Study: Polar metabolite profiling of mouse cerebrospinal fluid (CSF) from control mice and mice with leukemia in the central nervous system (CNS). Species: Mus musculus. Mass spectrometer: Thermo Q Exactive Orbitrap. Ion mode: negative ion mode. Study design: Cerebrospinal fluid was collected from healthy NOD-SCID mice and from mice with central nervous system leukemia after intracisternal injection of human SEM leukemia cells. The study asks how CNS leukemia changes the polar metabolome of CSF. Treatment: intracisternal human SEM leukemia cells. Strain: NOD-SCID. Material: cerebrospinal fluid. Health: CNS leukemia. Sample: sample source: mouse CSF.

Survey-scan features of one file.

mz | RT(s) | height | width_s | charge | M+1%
105.019 | 3 | 1.6e7 | 36 | - | -
135.030 | 33 | 1.2e7 | 6 | - | -
105.019 | 41 | 1.3e7 | 7 | - | -
135.030 | 42 | 1.1e7 | 13 | - | -
105.019 | 47 | 1.2e7 | 6 | - | -
135.030 | 52 | 1.2e7 | 10 | - | -
94.981 | 54 | 6.2e6 | 61 | - | -
105.019 | 60 | 1.1e7 | 6 | - | -
135.030 | 68 | 1.0e7 | 11 | - | -
105.019 | 71 | 1.2e7 | 26 | - | -
135.030 | 93 | 1.0e7 | 16 | - | -
94.981 | 93 | 6.0e6 | 5 | - | -
135.030 | 102 | 8.7e6 | 6 | - | -
435.958 | 104 | 6.5e6 | 10 | 1 | 11
298.943 | 106 | 1.6e8 | 7 | 1 | 4
311.169 | 106 | 2.6e7 | 11 | 1 | 20
94.981 | 106 | 6.1e6 | 33 | - | -
297.153 | 107 | 3.5e7 | 11 | 1 | 20
721.160 | 107 | 1.4e7 | 11 | 1 | 42
735.176 | 107 | 9.7e6 | 11 | - | -
374.246 | 107 | 9.6e6 | 13 | - | -
334.017 | 108 | 1.1e7 | 12 | - | -
381.012 | 108 | 1.1e7 | 13 | - | -
420.034 | 108 | 6.1e6 | 12 | - | -
422.997 | 110 | 1.2e9 | 13 | 1 | 19
379.007 | 110 | 8.1e8 | 13 | 1 | 17
226.018 | 110 | 3.4e8 | 14 | 1 | 10
153.997 | 110 | 2.1e8 | 14 | 1 | 7
847.006 | 110 | 1.8e8 | 11 | 1 | 40
333.014 | 110 | 7.4e7 | 13 | - | -
242.013 | 110 | 6.2e7 | 13 | 1 | 10
350.976 | 110 | 5.6e7 | 12 | 1 | 14
306.986 | 110 | 4.7e7 | 13 | 1 | 13
454.969 | 110 | 1.9e7 | 14 | - | -
265.029 | 110 | 1.3e7 | 11 | - | -
364.986 | 110 | 1.2e7 | 13 | 1 | 13
335.017 | 110 | 1.2e7 | 12 | - | -
349.009 | 110 | 1.2e7 | 9 | 1 | 18
332.006 | 110 | 1.1e7 | 13 | - | -
152.989 | 110 | 1.0e7 | 16 | - | -
347.035 | 110 | 9.1e6 | 10 | 1 | 13
94.114 | 110 | 6.8e6 | 11 | - | -
408.981 | 112 | 6.0e6 | 11 | 1 | 16
293.176 | 112 | 8.9e6 | 11 | 1 | 22
274.003 | 114 | 6.9e6 | 8 | - | -
547.963 | 117 | 4.9e7 | 12 | 1 | 22
157.123 | 120 | 1.4e7 | 10 | 1 | 8
346.051 | 121 | 1.0e7 | 12 | 1 | 16
171.139 | 121 | 8.1e6 | 13 | - | -
143.108 | 125 | 1.0e7 | 10 | 1 | 9
135.030 | 125 | 9.3e6 | 40 | - | -
161.036 | 126 | 1.9e7 | 8 | 1 | 8
214.018 | 126 | 1.7e7 | 8 | 1 | 8
258.008 | 126 | 1.0e7 | 5 | - | -
184.020 | 126 | 7.3e6 | 8 | 1 | 7
168.984 | 126 | 6.1e6 | 8 | - | -
129.092 | 128 | 1.2e7 | 8 | 1 | 7
348.103 | 129 | 1.7e7 | 5 | 1 | 16
207.060 | 129 | 1.5e7 | 8 | 1 | 10
107.062 | 133 | 6.0e6 | 6 | - | -
153.023 | 134 | 1.6e7 | 6 | - | -
169.992 | 137 | 1.2e7 | 18 | - | -
94.981 | 137 | 6.4e6 | 14 | - | -
105.019 | 139 | 1.1e7 | 85 | - | -
475.111 | 141 | 1.6e7 | 26 | 1 | 23
237.052 | 145 | 3.8e7 | 31 | - | -
151.051 | 145 | 9.2e6 | 30 | - | -
165.067 | 147 | 3.5e7 | 32 | 1 | 9
107.062 | 147 | 9.4e6 | 14 | - | -
135.057 | 149 | 3.4e8 | 32 | 1 | 8
121.041 | 149 | 2.8e7 | 29 | - | -
147.057 | 149 | 1.1e7 | 14 | - | -
149.036 | 150 | 1.9e7 | 29 | 1 | 8
122.007 | 150 | 1.0e7 | 18 | - | -
461.042 | 153 | 1.6e7 | 25 | 1 | 20
107.061 | 153 | 7.5e6 | 6 | - | -
83.014 | 165 | 1.0e7 | 10 | 1 | 5
135.030 | 165 | 9.9e6 | 43 | - | -
193.008 | 166 | 6.2e7 | 89 | 1 | 9
150.002 | 166 | 2.1e7 | 80 | - | -
122.007 | 166 | 1.5e7 | 72 | - | -
164.989 | 166 | 8.2e6 | 88 | - | -
94.981 | 166 | 7.0e6 | 42 | - | -
179.995 | 176 | 1.4e7 | 80 | - | -
100.040 | 176 | 1.1e7 | 5 | - | -
178.992 | 177 | 1.9e8 | 81 | - | -
148.994 | 177 | 1.1e8 | 83 | 1 | 7
222.982 | 177 | 7.2e7 | 59 | 1 | 8
446.972 | 177 | 7.0e7 | 54 | 1 | 17
120.999 | 177 | 3.2e7 | 73 | - | -
180.988 | 177 | 8.4e6 | 80 | - | -
209.003 | 177 | 8.3e6 | 6 | - | -
147.020 | 177 | 6.7e6 | 80 | - | -
138.002 | 177 | 6.6e6 | 6 | - | -
123.056 | 181 | 6.0e6 | 8 | 1 | 9
227.020 | 185 | 1.0e7 | 15 | - | -
121.030 | 190 | 1.1e7 | 19 | - | -
197.987 | 193 | 3.6e7 | 22 | 1 | 7
117.056 | 195 | 6.8e6 | 11 | - | -
117.056 | 200 | 6.8e6 | 8 | 1 | 6
89.024 | 201 | 7.4e6 | 6 | - | -
459.913 | 202 | 1.4e7 | 34 | - | -
381.970 | 203 | 1.3e7 | 25 | - | -
152.989 | 204 | 2.2e7 | 10 | - | -
460.905 | 206 | 1.3e7 | 34 | - | -
135.030 | 206 | 1.9e7 | 17 | - | -
117.019 | 206 | 9.0e6 | 13 | - | -
458.910 | 207 | 7.7e7 | 34 | - | -
105.019 | 208 | 9.4e6 | 11 | - | -
166.999 | 208 | 7.5e6 | 21 | 1 | 11
89.024 | 211 | 7.6e6 | 13 | - | -
124.991 | 212 | 1.2e7 | 16 | - | -
410.961 | 214 | 1.9e7 | 17 | 1 | 14
365.975 | 214 | 1.4e7 | 29 | 1 | 13
105.019 | 214 | 1.0e7 | 25 | - | -
138.986 | 216 | 1.0e7 | 6 | - | -
110.991 | 220 | 1.6e7 | 8 | - | -
427.941 | 221 | 7.9e7 | 34 | - | -
428.933 | 221 | 6.4e7 | 35 | - | -
338.958 | 221 | 2.0e7 | 37 | - | -
520.964 | 221 | 1.5e7 | 16 | - | -
126.968 | 222 | 1.4e7 | 17 | - | -
123.056 | 222 | 9.0e6 | 51 | - | -
101.024 | 222 | 8.0e6 | 6 | - | -
426.938 | 223 | 5.0e8 | 35 | - | -
292.965 | 223 | 2.3e7 | 47 | - | -
111.009 | 223 | 1.3e7 | 6 | - | -
429.936 | 223 | 1.0e7 | 35 | - | -
101.024 | 225 | 2.2e7 | 5 | - | -
129.019 | 228 | 1.9e8 | 13 | 1 | 5
111.009 | 228 | 2.5e7 | 6 | - | -
153.067 | 228 | 8.4e6 | 47 | - | -
73.029 | 228 | 6.9e6 | 11 | - | -
185.965 | 228 | 6.5e6 | 54 | - | -
184.961 | 230 | 1.0e8 | 57 | - | -
154.963 | 230 | 4.2e7 | 60 | - | -
228.951 | 230 | 2.8e7 | 43 | - | -
186.957 | 230 | 9.6e6 | 54 | - | -
153.993 | 230 | 7.5e6 | 9 | - | -
139.989 | 230 | 6.4e6 | 9 | - | -
99.009 | 231 | 2.1e7 | 13 | - | -
382.948 | 231 | 1.0e7 | 55 | - | -
110.991 | 235 | 2.7e7 | 14 | - | -
822.914 | 236 | 1.5e7 | 47 | - | -
117.019 | 236 | 1.2e7 | 14 | - | -
123.999 | 244 | 6.9e6 | 17 | - | -
135.986 | 246 | 6.7e6 | 25 | - | -
110.991 | 250 | 4.2e7 | 13 | - | -
139.989 | 250 | 1.9e7 | 17 | - | -
138.020 | 250 | 1.9e7 | 25 | - | -
823.916 | 250 | 6.4e6 | 57 | - | -
107.991 | 252 | 1.7e7 | 103 | - | -
153.992 | 257 | 9.7e6 | 22 | - | -
110.991 | 263 | 4.5e7 | 11 | - | -
258.000 | 263 | 7.7e6 | 32 | - | -
153.993 | 266 | 1.2e7 | 21 | - | -
153.992 | 266 | 1.0e7 | 19 | - | -
229.959 | 266 | 8.7e6 | 63 | - | -
139.989 | 268 | 2.4e7 | 21 | - | -
152.989 | 269 | 2.3e8 | 124 | - | -
135.986 | 269 | 7.0e6 | 98 | - | -
185.969 | 271 | 6.7e6 | 127 | - | -
211.025 | 273 | 6.6e6 | 14 | - | -
110.991 | 274 | 4.6e7 | 19 | - | -
154.985 | 274 | 1.3e7 | 60 | - | -
257.996 | 276 | 1.9e7 | 110 | - | -
124.994 | 276 | 1.3e7 | 125 | - | -
215.995 | 277 | 7.1e6 | 103 | - | -
308.990 | 280 | 9.9e6 | 93 | - | -
138.020 | 282 | 2.4e7 | 28 | - | -
139.989 | 284 | 2.3e7 | 21 | - | -
257.970 | 284 | 1.9e7 | 105 | - | -
227.005 | 284 | 1.7e7 | 105 | - | -
351.979 | 285 | 5.0e7 | 109 | - | -
174.984 | 285 | 1.2e7 | 67 | - | -
197.977 | 285 | 8.8e6 | 78 | - | -
395.175 | 287 | 6.4e6 | 14 | - | -
353.974 | 287 | 6.1e6 | 49 | - | -
153.992 | 288 | 9.3e6 | 11 | - | -
151.981 | 288 | 7.8e6 | 82 | - | -
260.987 | 290 | 3.0e7 | 99 | - | -
231.990 | 290 | 2.6e7 | 110 | - | -
200.018 | 290 | 2.5e7 | 111 | - | -
205.987 | 290 | 1.5e7 | 105 | - | -
352.981 | 290 | 6.9e6 | 59 | - | -
303.975 | 293 | 4.7e7 | 108 | - | -
140.982 | 293 | 2.1e7 | 65 | - | -
232.974 | 293 | 2.0e7 | 103 | - | -
153.992 | 293 | 8.2e6 | 14 | - | -
122.991 | 295 | 6.6e7 | 114 | - | -
199.010 | 298 | 1.6e7 | 109 | - | -
233.982 | 298 | 1.3e7 | 33 | - | -
216.979 | 298 | 7.3e6 | 105 | - | -
217.987 | 298 | 7.1e6 | 101 | - | -
258.985 | 299 | 3.7e8 | 110 | - | -
229.987 | 299 | 2.7e8 | 111 | - | -
352.971 | 299 | 3.3e7 | 109 | - | -
155.000 | 299 | 4.1e7 | 111 | - | -
213.992 | 299 | 2.0e7 | 108 | - | -
309.985 | 299 | 9.5e6 | 98 | - | -
201.992 | 299 | 6.9e6 | 55 | - | -
260.981 | 304 | 3.4e7 | 107 | - | -
153.992 | 304 | 9.1e6 | 14 | - | -
304.978 | 304 | 7.1e6 | 67 | - | -
242.982 | 306 | 1.8e7 | 100 | - | -
138.986 | 307 | 3.8e8 | 111 | - | -
231.982 | 307 | 2.9e7 | 106 | - | -
170.995 | 307 | 1.4e7 | 108 | - | -
171.988 | 307 | 9.7e6 | 108 | - | -
172.023 | 307 | 9.1e6 | 109 | - | -
394.923 | 307 | 6.6e6 | 81 | - | -
260.993 | 309 | 3.4e7 | 106 | - | -
350.976 | 312 | 3.5e8 | 109 | - | -
203.995 | 312 | 8.1e6 | 109 | - | -
273.976 | 314 | 5.7e7 | 109 | - | -
140.982 | 314 | 1.8e7 | 43 | - | -
257.982 | 315 | 2.9e9 | 110 | - | -
259.977 | 315 | 2.6e8 | 111 | - | -
169.992 | 315 | 1.8e8 | 112 | - | -
275.979 | 315 | 6.4e7 | 109 | - | -
261.980 | 315 | 3.0e7 | 108 | - | -
139.989 | 315 | 2.4e7 | 11 | - | -
153.992 | 315 | 1.0e7 | 22 | - | -
204.979 | 315 | 7.1e6 | 105 | - | -
277.975 | 315 | 7.0e6 | 52 | - | -
394.944 | 317 | 2.7e7 | 98 | - | -
123.999 | 317 | 1.3e7 | 78 | - | -
105.019 | 317 | 1.2e7 | 103 | - | -
154.985 | 317 | 1.1e7 | 54 | - | -
196.979 | 318 | 7.8e7 | 105 | - | -
275.972 | 318 | 6.1e6 | 38 | - | -
394.966 | 320 | 4.2e9 | 125 | - | -
106.996 | 320 | 1.2e7 | 116 | - | -
153.993 | 320 | 9.2e6 | 16 | - | -
244.973 | 320 | 7.7e6 | 35 | - | -
98.743 | 320 | 7.5e6 | 128 | - | -
395.174 | 320 | 7.5e6 | 9 | - | -
153.997 | 322 | 5.7e8 | 116 | - | -
147.030 | 322 | 1.6e7 | 21 | - | -
301.011 | 323 | 1.2e7 | 97 | 1 | 14
321.985 | 325 | 1.3e7 | 79 | - | -
257.993 | 326 | 1.3e7 | 95 | - | -
197.481 | 326 | 1.2e7 | 63 | - | -
308.981 | 328 | 6.4e7 | 108 | - | -
230.981 | 328 | 8.0e6 | 22 | - | -
259.984 | 330 | 3.1e8 | 109 | - | -
197.987 | 330 | 1.8e8 | 113 | - | -
155.993 | 330 | 2.8e7 | 109 | - | -
107.991 | 330 | 1.4e7 | 27 | - | -
245.982 | 330 | 6.7e6 | 27 | - | -
306.986 | 331 | 7.0e8 | 112 | - | -
230.990 | 331 | 3.5e7 | 107 | - | -
394.931 | 331 | 1.3e7 | 76 | - | -
153.992 | 331 | 8.2e6 | 11 | - | -
261.996 | 331 | 6.0e6 | 91 | - | -
138.020 | 333 | 2.9e7 | 54 | - | -
87.885 | 333 | 2.9e7 | 87 | - | -
87.883 | 333 | 1.8e7 | 79 | - | -
398.968 | 333 | 9.3e6 | 71 | - | -
151.981 | 333 | 9.0e6 | 29 | - | -
396.960 | 334 | 3.5e8 | 122 | - | -
395.968 | 335 | 6.8e8 | 125 | - | -
790.942 | 339 | 8.3e8 | 84 | 1 | 36
87.885 | 339 | 3.2e7 | 13 | - | -
139.989 | 339 | 2.3e7 | 10 | - | -
394.987 | 339 | 1.9e7 | 76 | - | -
87.996 | 339 | 1.0e7 | 63 | - | -
274.980 | 339 | 9.3e6 | 101 | - | -
394.993 | 340 | 2.7e7 | 115 | - | -
277.996 | 340 | 8.9e6 | 92 | - | -
307.989 | 341 | 9.0e7 | 108 | - | -
397.964 | 341 | 5.8e7 | 114 | - | -
276.988 | 341 | 3.5e7 | 101 | - | -
794.939 | 341 | 2.0e7 | 70 | - | -
395.000 | 341 | 1.1e7 | 101 | - | -
398.956 | 341 | 8.4e6 | 88 | - | -
153.993 | 341 | 8.2e6 | 13 | - | -
138.020 | 342 | 2.8e7 | 14 | - | -
199.983 | 342 | 1.1e7 | 113 | - | -
228.013 | 344 | 2.5e7 | 15 | 1 | 20
198.990 | 344 | 1.5e7 | 112 | - | -
293.052 | 344 | 1.4e7 | 12 | - | -
305.052 | 344 | 9.2e6 | 89 | - | -
142.015 | 344 | 8.6e6 | 13 | - | -
139.989 | 345 | 2.0e7 | 8 | - | -
272.002 | 345 | 1.1e7 | 17 | - | -
103.040 | 345 | 9.5e6 | 17 | - | -
105.019 | 349 | 1.4e7 | 11 | - | -
89.024 | 352 | 3.0e8 | 5 | - | -
135.030 | 353 | 2.3e7 | 21 | - | -
269.039 | 353 | 1.2e7 | 36 | - | -
129.019 | 353 | 7.4e6 | 24 | - | -
89.024 | 355 | 4.4e8 | 8 | - | -
105.019 | 355 | 2.1e7 | 6 | - | -
758.971 | 358 | 1.7e7 | 48 | - | -
137.105 | 358 | 5.9e6 | 22 | - | -
89.024 | 363 | 3.9e8 | 6 | - | -
275.013 | 371 | 3.2e7 | 49 | - | -
363.997 | 372 | 8.2e6 | 43 | - | -
129.019 | 372 | 7.6e6 | 6 | - | -
362.993 | 376 | 4.8e7 | 43 | - | -
105.019 | 377 | 1.9e7 | 8 | - | -
129.019 | 377 | 7.4e6 | 6 | - | -
89.024 | 379 | 4.7e8 | 17 | - | -
135.030 | 382 | 2.1e7 | 21 | - | -
145.014 | 383 | 7.4e6 | 29 | - | -
583.016 | 385 | 8.0e6 | 31 | - | -
129.019 | 388 | 6.1e6 | 5 | - | -
90.028 | 393 | 2.1e7 | 25 | - | -
105.019 | 393 | 1.7e7 | 10 | - | -
89.024 | 395 | 6.1e8 | 14 | - | -
187.042 | 395 | 1.6e8 | 27 | 1 | 6
186.046 | 395 | 3.7e7 | 27 | - | -
105.019 | 398 | 1.9e7 | 38 | - | -
89.024 | 399 | 6.0e8 | 13 | - | -
261.042 | 401 | 1.5e7 | 35 | 1 | 12
223.082 | 403 | 9.3e6 | 16 | - | -
135.030 | 407 | 1.9e7 | 8 | - | -
153.997 | 414 | 4.3e7 | 10 | - | -
163.025 | 414 | 8.8e6 | 24 | - | -
89.024 | 418 | 1.5e8 | 13 | - | -
129.019 | 418 | 1.2e7 | 30 | - | -
111.009 | 420 | 8.3e6 | 6 | - | -
177.041 | 420 | 5.9e6 | 79 | - | -
135.030 | 425 | 1.7e7 | 10 | - | -
111.009 | 426 | 1.2e7 | 10 | - | -
163.025 | 430 | 2.6e7 | 10 | - | -
257.982 | 431 | 2.0e7 | 3 | 1 | 12
790.942 | 431 | 1.0e7 | 5 | - | -
187.042 | 431 | 7.1e6 | 6 | - | -
335.043 | 432 | 2.7e7 | 5 | 1 | 13
334.047 | 432 | 7.5e6 | 5 | - | -
323.062 | 433 | 1.1e7 | 6 | 1 | 14
119.035 | 433 | 8.0e6 | 5 | - | -
291.053 | 433 | 7.2e6 | 5 | 1 | 13
301.057 | 433 | 7.1e6 | 7 | 1 | 14
377.037 | 434 | 6.3e6 | 6 | 1 | 12
364.992 | 434 | 6.5e8 | 7 | 1 | 15
173.009 | 434 | 1.6e8 | 22 | 1 | 6
75.009 | 434 | 6.9e7 | 5 | - | -
235.046 | 434 | 1.9e7 | 6 | 1 | 10
321.001 | 434 | 1.9e7 | 8 | 1 | 14
128.035 | 434 | 1.8e7 | 11 | - | -
101.024 | 434 | 1.5e7 | 13 | 1 | 5
247.027 | 434 | 1.4e7 | 5 | - | -
363.038 | 434 | 8.3e6 | 16 | 1 | 14
165.997 | 434 | 6.9e6 | 8 | - | -
120.999 | 434 | 6.8e6 | 8 | - | -
146.046 | 434 | 6.7e6 | 10 | - | -
490.990 | 435 | 6.1e6 | 5 | 1 | 18
124.991 | 436 | 2.4e8 | 6 | 1 | 2
335.062 | 436 | 6.6e7 | 13 | 1 | 12
153.997 | 436 | 5.8e7 | 33 | - | -
317.019 | 436 | 2.3e7 | 4 | 1 | 8
172.025 | 436 | 2.0e7 | 8 | - | -
142.999 | 436 | 1.6e7 | 11 | - | -
520.964 | 436 | 1.6e7 | 7 | 1 | 17
203.020 | 436 | 1.4e7 | 17 | 1 | 8
193.035 | 436 | 9.0e6 | 10 | - | -
207.051 | 436 | 7.1e6 | 14 | - | -
203.037 | 436 | 6.7e6 | 6 | - | -
187.025 | 436 | 6.2e6 | 11 | - | -
274.000 | 436 | 5.9e6 | 13 | - | -
89.024 | 438 | 1.4e8 | 11 | - | -
159.011 | 438 | 5.2e7 | 6 | - | -
192.052 | 438 | 2.1e7 | 8 | - | -
285.025 | 438 | 2.0e7 | 6 | 1 | 9
217.035 | 438 | 1.4e7 | 10 | - | -
158.014 | 438 | 1.3e7 | 6 | - | -
154.015 | 438 | 1.0e7 | 16 | - | -
289.057 | 438 | 8.4e6 | 10 | - | -
411.025 | 438 | 7.6e6 | 5 | 1 | 17
231.051 | 438 | 6.9e6 | 7 | - | -
76.012 | 438 | 6.3e6 | 10 | - | -
127.004 | 438 | 5.9e6 | 22 | - | -
395.968 | 439 | 3.9e7 | 3 | - | -
257.982 | 439 | 1.2e7 | 3 | 1 | 14
245.011 | 439 | 7.8e6 | 6 | 1 | 5
331.012 | 439 | 2.1e7 | 5 | 1 | 9
333.028 | 439 | 8.0e6 | 5 | 1 | 11
307.067 | 439 | 7.4e6 | 13 | 1 | 13
161.009 | 441 | 6.3e7 | 8 | 1 | 6
129.019 | 441 | 3.4e7 | 21 | - | -
99.009 | 441 | 2.8e7 | 11 | 1 | 4
233.030 | 442 | 1.0e7 | 11 | 1 | 10
115.004 | 442 | 1.2e8 | 8 | 1 | 5
361.023 | 443 | 2.0e7 | 8 | 1 | 13
126.905 | 444 | 9.9e6 | 8 | - | -
100.040 | 444 | 7.2e6 | 78 | - | -
391.033 | 445 | 2.2e7 | 7 | 1 | 14
191.020 | 445 | 6.4e7 | 11 | 1 | 6
129.019 | 445 | 4.4e7 | 11 | - | -
135.030 | 445 | 1.8e7 | 22 | - | -
383.048 | 445 | 1.2e7 | 8 | 1 | 14
105.019 | 449 | 3.1e7 | 17 | - | -
303.036 | 450 | 6.9e6 | 16 | - | -
275.041 | 452 | 8.2e6 | 13 | - | -
293.052 | 453 | 7.3e7 | 38 | - | -
261.062 | 453 | 4.2e7 | 20 | - | -
182.046 | 453 | 6.9e6 | 16 | 1 | 10
